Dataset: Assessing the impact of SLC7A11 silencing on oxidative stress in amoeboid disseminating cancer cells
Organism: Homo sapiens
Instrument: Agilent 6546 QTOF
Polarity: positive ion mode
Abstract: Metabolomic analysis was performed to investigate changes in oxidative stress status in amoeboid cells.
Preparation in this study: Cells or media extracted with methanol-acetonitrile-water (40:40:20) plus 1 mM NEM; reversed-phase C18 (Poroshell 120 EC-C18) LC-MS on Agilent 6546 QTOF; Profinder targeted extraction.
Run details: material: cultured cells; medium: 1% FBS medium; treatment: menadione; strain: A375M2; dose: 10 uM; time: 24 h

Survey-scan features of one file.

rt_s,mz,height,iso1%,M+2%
487,102.090,2.2e4,-,-
487,153.064,1.4e4,-,-
487,433.432,1.0e4,-,-
487,384.193,8.8e3,-,-
487,1043.225,7.5e3,40,-
487,890.242,7.2e3,-,-
488,1041.225,3.2e4,-,-
488,199.070,2.0e4,14,-
488,360.199,1.5e4,-,-
488,561.192,1.2e4,29,-
488,458.116,9.5e3,-,-
488,433.508,8.0e3,-,-
488,438.091,7.7e3,-,-
488,471.201,7.6e3,-,-
488,473.087,7.4e3,-,-
488,433.546,6.9e3,-,-
489,252.168,2.7e4,-,-
489,169.095,2.1e4,-,-
489,259.105,1.3e4,26,-
489,1336.339,1.0e4,-,-
489,537.182,1.0e4,27,-
489,354.163,8.3e3,-,-
489,410.096,7.6e3,-,-
489,266.183,6.6e3,-,-
489,183.111,6.6e3,-,-
489,114.036,5.6e3,-,-
490,239.083,1.4e4,-,-
490,277.116,1.4e4,26,-
490,156.010,1.0e4,-,-
490,1320.370,1.0e4,45,-
490,107.059,9.2e3,-,-
490,295.072,7.5e3,-,-
490,433.813,6.1e3,-,-
490,438.138,6.1e3,-,-
491,184.041,3.3e4,-,-
491,376.114,3.1e4,23,11
491,307.093,2.2e4,-,-
491,247.072,1.7e4,-,-
491,129.994,7.3e3,-,-
491,1316.871,5.6e3,94,-
492,127.061,2.8e4,-,-
492,433.381,2.2e4,24,-
492,1513.453,1.9e4,115,-
492,1297.892,1.9e4,74,20
492,142.031,1.5e4,-,-
492,433.459,1.2e4,31,-
492,1515.453,1.2e4,35,-
492,1385.368,1.1e4,87,-
492,231.042,8.6e3,-,-
492,433.532,8.5e3,59,-
492,185.036,8.1e3,-,-
492,1515.956,7.0e3,-,-
492,433.446,6.0e3,-,-
492,1601.427,5.9e3,154,-
492,433.766,5.8e3,-,-
492,187.060,5.6e3,-,-
493,289.064,2.9e4,16,-
493,213.039,2.9e4,17,-
493,384.769,2.4e4,53,-
493,212.045,2.1e4,-,-
493,230.046,2.1e4,-,-
493,233.057,1.1e4,-,-
493,768.530,1.1e4,54,-
493,229.062,6.0e3,-,-
493,257.074,5.9e3,-,-
493,1308.376,5.9e3,-,-
494,441.328,2.8e4,28,-
494,128.033,1.6e4,-,-
494,866.322,1.6e4,-,-
494,183.057,9.6e3,-,-
494,418.108,8.6e3,-,-
494,269.073,8.3e3,-,-
495,259.072,1.5e4,-,-
495,463.189,1.2e4,-,-
495,510.172,1.1e4,-,-
495,181.059,9.5e3,-,-
495,213.067,8.7e3,-,-
495,454.225,7.8e3,-,-
495,187.052,7.6e3,-,-
495,433.568,7.3e3,-,-
495,102.054,7.0e3,-,-
495,1308.387,7.0e3,-,-
496,202.051,3.5e4,-,-
496,258.088,2.1e4,21,-
496,160.041,2.0e4,-,-
496,433.408,1.5e4,-,-
496,214.032,1.3e4,-,-
496,372.101,1.3e4,22,-
496,1319.368,1.3e4,-,-
496,113.011,8.6e3,-,-
496,361.110,8.6e3,-,-
496,108.043,8.1e3,-,-
496,1601.440,7.0e3,-,-
496,1602.935,7.0e3,-,-
496,433.641,6.7e3,80,-
496,1321.364,6.2e3,-,-
496,136.038,6.0e3,-,-
496,1532.930,5.9e3,71,-
496,179.047,5.8e3,-,-
497,268.080,2.2e4,-,-
497,1473.352,2.1e4,67,39
497,340.093,2.0e4,-,-
497,1042.228,1.6e4,-,-
497,129.065,1.2e4,-,-
497,433.484,9.7e3,-,-
497,1385.868,9.4e3,93,-
497,372.110,8.0e3,-,-
497,709.937,7.7e3,-,-
497,160.030,6.8e3,-,-
498,369.210,2.5e4,22,-
498,1335.338,1.7e4,-,-
498,362.756,1.2e4,59,-
498,1511.299,9.1e3,70,43
498,1337.337,7.5e3,-,-
498,353.215,7.2e3,-,-
498,1495.330,6.8e3,-,-
498,709.652,6.7e3,-,-
498,724.505,6.3e3,-,-
498,1336.361,6.3e3,-,-
499,1079.171,2.4e4,49,-
499,521.303,2.0e4,29,-
499,1063.204,1.7e4,46,23
499,197.988,1.7e4,-,-
499,476.207,1.1e4,-,-
499,536.267,1.1e4,-,-
499,633.057,9.6e3,-,-
499,909.223,8.3e3,52,-
499,228.082,7.8e3,-,-
499,326.075,6.7e3,-,-
499,294.104,6.3e3,-,-
499,1255.130,5.7e3,-,-
499,511.257,5.6e3,-,-
500,258.167,3.6e4,14,-
500,242.098,3.1e4,-,-
500,396.257,2.0e4,28,-
500,631.069,1.3e4,31,-
500,823.005,1.3e4,28,-
500,1101.151,1.1e4,42,-
500,562.175,7.3e3,-,-
500,329.075,7.2e3,-,-
500,263.098,7.1e3,-,-
500,244.061,6.8e3,-,-
500,144.064,6.6e3,-,-
500,281.108,6.0e3,-,-
501,477.098,2.1e4,22,-
501,669.024,1.4e4,-,-
501,653.058,1.2e4,34,-
501,844.987,9.4e3,-,-
501,257.054,9.0e3,-,-
501,684.990,8.2e3,-,-
501,499.080,6.8e3,-,-
501,675.041,6.6e3,-,-
501,227.100,6.2e3,-,-
501,493.064,6.1e3,-,-
502,397.303,1.9e4,-,-
502,123.116,1.8e4,-,-
502,469.359,7.6e3,-,-
502,295.149,6.4e3,-,-
503,102.090,2.4e4,-,-
503,327.152,1.8e4,23,-
503,768.530,1.8e4,46,-
503,110.059,8.5e3,-,-
503,727.800,8.4e3,-,-
503,727.513,7.9e3,-,-
503,848.600,7.3e3,96,-
503,230.888,5.8e3,-,-
503,376.890,5.7e3,-,-
504,469.004,1.6e4,-,-
504,181.095,1.5e4,-,-
504,119.034,1.4e4,-,-
504,727.659,1.3e4,-,-
504,286.174,1.2e4,-,-
504,848.768,1.1e4,90,-
504,229.152,1.0e4,-,-
504,374.901,9.5e3,-,-
504,1051.706,8.8e3,48,44
504,727.943,8.4e3,-,-
504,849.095,7.6e3,-,-
504,275.158,6.8e3,-,-
504,506.950,6.2e3,-,-
505,209.126,1.6e4,14,-
505,848.930,1.0e4,-,-
505,453.278,1.0e4,30,-
505,387.059,7.1e3,-,-
505,239.965,6.8e3,-,-
505,289.081,6.7e3,-,-
505,282.890,5.6e3,-,-
507,390.879,3.4e4,-,-
507,504.344,3.3e4,21,-
507,218.888,1.0e4,-,-
507,993.296,8.8e3,-,-
507,857.408,6.9e3,-,-
507,827.739,5.8e3,-,-
508,102.924,2.7e4,-,-
508,828.082,2.7e4,88,-
508,116.940,2.5e4,-,-
508,710.073,2.5e4,-,-
508,629.395,2.4e4,48,-
508,709.930,2.3e4,-,-
508,827.915,2.3e4,120,-
508,710.216,2.3e4,-,-
508,724.505,1.8e4,47,-
508,709.786,1.8e4,-,-
508,298.868,1.4e4,-,-
508,295.091,1.4e4,22,-
508,578.361,1.3e4,30,-
508,710.359,1.2e4,-,-
508,397.215,1.2e4,26,-
508,993.493,1.0e4,-,-
508,993.897,9.9e3,-,-
508,993.696,9.7e3,-,-
508,827.751,8.6e3,-,-
508,709.642,7.3e3,73,-
508,306.188,7.0e3,-,-
508,994.097,6.2e3,-,-
508,541.343,5.9e3,-,-
508,834.574,5.9e3,-,-
509,302.193,3.6e4,19,-
509,236.898,3.2e4,-,-
509,140.949,1.1e4,-,-
509,275.107,1.0e4,-,-
509,335.241,1.0e4,-,-
509,173.088,9.9e3,-,-
509,117.930,9.0e3,-,-
509,993.709,7.4e3,-,-
509,372.868,6.1e3,-,-
510,293.042,2.0e4,17,-
510,198.939,1.8e4,16,28
510,233.166,1.1e4,-,-
510,197.126,9.4e3,-,-
510,156.064,8.8e3,-,-
510,246.932,8.2e3,-,-
510,136.930,7.8e3,-,-
510,109.942,7.5e3,-,-
510,118.926,7.1e3,-,-
510,158.967,6.5e3,-,-
511,176.969,3.3e4,-,-
511,434.776,3.2e4,50,-
511,868.546,2.9e4,54,20
511,255.095,2.6e4,15,-
511,438.267,2.4e4,27,-
511,428.825,1.8e4,-,-
511,460.250,1.2e4,30,-
511,218.938,9.7e3,-,-
511,490.985,7.0e3,-,-
511,566.840,6.9e3,-,-
511,745.947,6.7e3,-,-
511,745.515,6.4e3,-,-
511,745.808,5.7e3,-,-
512,351.240,1.5e4,59,-
512,548.370,9.4e3,81,-
512,565.311,7.0e3,-,-
512,745.381,6.9e3,-,-
512,227.173,6.7e3,-,-
512,745.525,6.4e3,-,-
513,445.632,2.0e4,74,-
513,249.155,1.7e4,-,-
513,180.928,1.5e4,-,-
513,237.082,1.1e4,-,-
513,340.743,1.0e4,57,-
513,346.219,1.0e4,-,-
513,193.137,8.7e3,-,-
514,667.945,2.8e4,83,-
514,295.126,2.8e4,-,-
514,504.846,2.0e4,33,-
514,848.923,1.9e4,81,-
514,727.793,1.6e4,-,-
514,848.755,1.6e4,113,-
514,202.105,1.5e4,-,-
514,727.935,1.4e4,-,-
514,406.781,1.1e4,-,-
514,728.077,9.3e3,-,-
514,336.900,8.4e3,-,-
514,152.069,8.0e3,-,-
514,336.565,7.2e3,-,-
514,456.789,7.0e3,-,-
514,495.325,6.7e3,-,-
514,1018.302,6.1e3,-,-
514,1018.699,5.8e3,-,-
515,829.912,1.3e4,90,-
515,1023.294,1.3e4,-,-
515,992.502,1.2e4,-,-
515,912.572,1.1e4,50,-
515,859.240,1.0e4,79,-
515,643.374,9.6e3,-,-
515,852.746,9.0e3,162,-
515,727.643,8.6e3,-,-
515,1018.905,8.4e3,-,-
515,1007.680,8.1e3,65,-
515,829.744,8.0e3,156,-
515,1018.713,7.5e3,-,-
515,728.221,7.2e3,-,-
515,286.198,6.9e3,-,-
515,878.418,6.5e3,-,-
515,728.367,6.5e3,-,-
515,992.301,5.9e3,-,-
515,1052.708,5.9e3,-,-
516,988.505,3.4e4,-,-
516,987.903,3.3e4,30,-
516,133.075,3.2e4,-,-
516,823.253,3.0e4,77,-
516,705.791,2.9e4,40,-
516,988.706,2.6e4,-,-
516,706.651,2.1e4,-,-
516,617.945,2.0e4,-,-
516,618.070,1.8e4,-,-
516,617.821,1.7e4,-,-
516,1234.879,1.5e4,-,-
516,852.915,1.5e4,86,-
516,618.195,1.4e4,-,-
516,1023.496,1.2e4,-,-
516,987.707,1.2e4,-,-
516,1018.508,1.0e4,-,-
516,859.073,9.9e3,83,-
516,992.700,8.8e3,-,-
516,1023.099,8.8e3,-,-
516,852.759,8.6e3,71,-
516,849.422,8.6e3,-,-
516,727.651,8.6e3,-,-
516,1234.630,8.1e3,119,-
516,1030.881,7.7e3,-,-
516,1023.702,7.1e3,-,-
516,995.492,6.8e3,-,-
516,1151.719,6.7e3,78,-
516,995.694,6.7e3,65,-
516,888.566,6.6e3,-,-
516,1022.894,6.1e3,72,-
516,1334.883,6.1e3,88,-
516,993.103,6.0e3,-,-
517,1235.381,8.1e3,-,-
517,1031.091,6.0e3,-,-
518,110.974,6.9e3,-,-
518,455.941,6.7e3,-,-
518,261.142,5.8e3,-,-
519,299.058,1.8e4,-,-
519,166.016,1.7e4,-,-
519,122.044,1.6e4,-,-
519,450.114,1.4e4,-,-
519,613.013,1.3e4,-,-
519,461.957,1.2e4,-,-
519,246.024,9.4e3,-,-
519,353.099,7.2e3,-,-
519,409.940,6.6e3,-,-
519,607.878,6.3e3,-,-
520,109.012,3.5e4,14,18
520,152.054,2.4e4,-,-
520,276.019,2.1e4,38,-
520,377.993,1.8e4,28,21
520,569.929,1.5e4,15,-
520,150.039,1.5e4,20,16
520,358.003,1.4e4,17,-
520,124.060,1.2e4,-,-
520,591.913,1.1e4,-,-
520,396.894,1.1e4,-,-
520,383.126,9.3e3,-,-
520,597.035,9.2e3,-,-
520,375.982,8.1e3,-,-
520,310.018,7.9e3,-,-
520,551.043,7.6e3,-,-
520,613.896,6.3e3,-,-
520,399.987,6.1e3,-,-
521,196.035,3.4e4,14,10
521,164.000,2.9e4,-,-
521,140.069,2.9e4,-,-
521,529.061,1.7e4,26,-
521,212.075,1.2e4,-,-
521,128.058,1.2e4,-,-
521,629.394,1.0e4,56,-
521,390.962,5.7e3,-,-
522,547.951,2.3e4,18,-
522,742.970,2.0e4,26,-
522,337.134,1.9e4,24,-
522,120.011,1.7e4,-,-
522,844.262,1.3e4,-,-
522,338.001,1.2e4,-,-
522,515.073,1.2e4,22,-
522,408.166,1.1e4,28,-
522,197.126,1.1e4,-,-
522,258.003,1.0e4,-,-
522,122.026,9.5e3,-,-
522,844.923,8.8e3,-,-
522,387.961,8.3e3,-,-
522,389.075,7.5e3,-,-
522,312.036,7.3e3,-,-
522,571.910,6.5e3,-,-
522,588.820,6.1e3,-,-
523,723.943,1.4e4,-,-
523,164.088,1.4e4,-,-
523,844.429,1.4e4,89,-
523,724.088,1.2e4,-,-
523,724.228,1.1e4,-,-
523,723.798,9.2e3,-,-
523,112.045,5.7e3,-,-
524,585.898,1.5e4,-,-
524,1013.097,8.5e3,-,-
524,136.006,8.3e3,-,-
524,726.993,7.1e3,41,-
524,761.860,6.7e3,-,-
524,703.018,6.3e3,-,-
525,314.179,2.2e4,20,-
